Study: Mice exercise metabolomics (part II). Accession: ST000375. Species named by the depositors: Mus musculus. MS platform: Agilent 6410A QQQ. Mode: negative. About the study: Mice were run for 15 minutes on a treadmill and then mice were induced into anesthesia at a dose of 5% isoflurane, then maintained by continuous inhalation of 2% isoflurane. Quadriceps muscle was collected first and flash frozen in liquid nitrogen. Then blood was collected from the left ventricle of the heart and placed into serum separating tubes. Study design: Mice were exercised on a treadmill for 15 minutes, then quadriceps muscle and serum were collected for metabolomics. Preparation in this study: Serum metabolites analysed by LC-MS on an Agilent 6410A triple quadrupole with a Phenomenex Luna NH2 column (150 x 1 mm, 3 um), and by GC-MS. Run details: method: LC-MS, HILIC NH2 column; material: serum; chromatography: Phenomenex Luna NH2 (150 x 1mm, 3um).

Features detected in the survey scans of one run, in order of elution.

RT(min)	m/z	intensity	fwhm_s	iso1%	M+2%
21.15	196.997	7.7e2	21	-	-
21.17	249.043	1.1e3	15	-	-
21.17	174.066	1.0e3	5	-	-
21.17	265.052	9.7e2	23	-	-
21.19	254.965	1.1e3	8	-	-
21.22	330.923	1.4e3	38	-	-
21.22	230.921	1.3e3	37	-	-
21.22	260.926	1.1e3	29	-	-
21.22	398.867	1.0e3	29	-	-
21.24	141.022	1.2e3	12	-	-
21.24	276.935	7.9e2	8	-	-
21.27	248.978	1.6e3	45	-	-
21.27	441.874	8.0e2	18	-	-
21.29	211.938	8.2e2	16	-	-
21.30	188.944	9.7e2	12	-	-
21.30	192.074	7.9e2	41	-	-
21.30	276.941	7.6e2	12	-	-
21.30	195.041	7.3e2	12	-	-
21.32	254.962	1.4e3	40	-	-
21.32	197.042	9.1e2	11	-	-
21.32	196.999	8.0e2	8	-	-
21.32	395.869	7.6e2	7	-	-
21.34	196.914	1.3e3	29	-	-
21.34	254.915	1.2e3	11	-	-
21.35	290.907	8.2e2	9	-	-
21.37	171.144	8.0e2	31	-	-
21.39	274.886	1.5e3	40	-	-
21.39	249.042	1.2e3	26	-	-
21.39	141.019	1.2e3	7	-	-
21.39	397.868	1.1e3	18	-	-
21.39	390.258	8.1e2	63	-	-
21.40	518.854	1.1e3	125	-	-
21.42	287.919	1.8e3	54	-	-
21.42	314.911	1.3e3	33	-	-
21.42	414.879	1.0e3	39	-	-
21.42	216.925	8.2e2	49	-	-
21.42	350.862	8.0e2	18	-	-
21.44	214.920	1.9e3	27	-	-
21.44	265.050	9.3e2	26	-	-
21.44	578.819	7.3e2	110	53	-
21.49	364.892	1.8e3	11	-	-
21.49	534.812	8.0e2	47	-	-
21.50	177.047	1.4e3	22	-	-
21.50	138.948	1.4e3	4	-	-
21.52	98.957	1.8e3	86	-	-
21.54	141.022	1.4e3	14	-	-
21.54	115.081	9.6e2	11	-	-
21.55	198.962	1.5e3	14	-	-
21.55	254.965	1.3e3	10	-	-
21.55	132.941	8.4e2	88	-	-
21.55	271.089	7.4e2	10	-	-
21.57	188.947	8.2e2	18	-	-
21.57	255.031	7.4e2	16	-	-
21.59	193.061	1.5e3	19	-	-
21.59	165.028	9.9e2	28	-	-
21.59	143.110	8.9e2	7	-	-
21.60	196.911	1.3e3	29	-	-
21.60	126.912	8.1e2	8	-	-
21.62	372.976	7.6e2	44	-	-
21.62	211.937	7.3e2	44	-	-
21.64	350.868	8.5e2	9	-	-
21.64	357.000	7.8e2	25	-	-
21.65	285.100	1.7e3	10	-	-
21.65	138.977	1.1e3	37	-	-
21.69	285.052	1.3e3	14	-	-
21.69	311.912	1.2e3	44	-	-
21.69	209.073	1.1e3	16	-	-
21.69	289.915	8.9e2	18	-	-
21.70	274.884	1.3e3	17	-	-
21.70	521.011	1.3e3	9	-	-
21.70	275.111	9.5e2	35	-	-
21.70	267.065	9.3e2	8	-	-
21.70	155.065	8.3e2	56	-	-
21.75	398.868	1.0e3	18	-	-
21.77	141.023	1.3e3	5	-	-
21.77	192.075	8.1e2	11	-	-
21.77	270.890	7.9e2	20	-	-
21.77	195.038	7.4e2	6	-	-
21.80	283.272	1.5e3	17	-	-
21.80	59.020	1.0e3	5	-	-
21.82	152.946	9.4e2	13	-	-
21.82	442.873	8.2e2	85	-	-
21.84	197.043	1.1e3	22	-	-
21.85	380.902	1.0e3	10	-	-
21.85	449.290	9.7e2	8	-	-
21.85	352.862	8.8e2	26	-	-
21.87	330.922	1.4e3	29	-	-
21.89	177.042	1.2e3	7	-	-
21.89	372.975	8.7e2	15	-	-
21.89	370.874	8.3e2	51	-	-
21.90	254.964	1.2e3	26	-	-
21.90	397.871	1.2e3	39	-	-
21.92	198.964	1.4e3	25	-	-
21.92	476.843	7.5e2	72	-	-
21.94	192.908	9.9e2	15	-	-
21.95	880.023	1.0e3	273	-	-
21.97	177.046	1.4e3	29	-	-
21.97	168.969	1.2e3	70	-	-
21.97	294.897	1.0e3	43	-	-
21.97	188.950	8.6e2	9	-	-
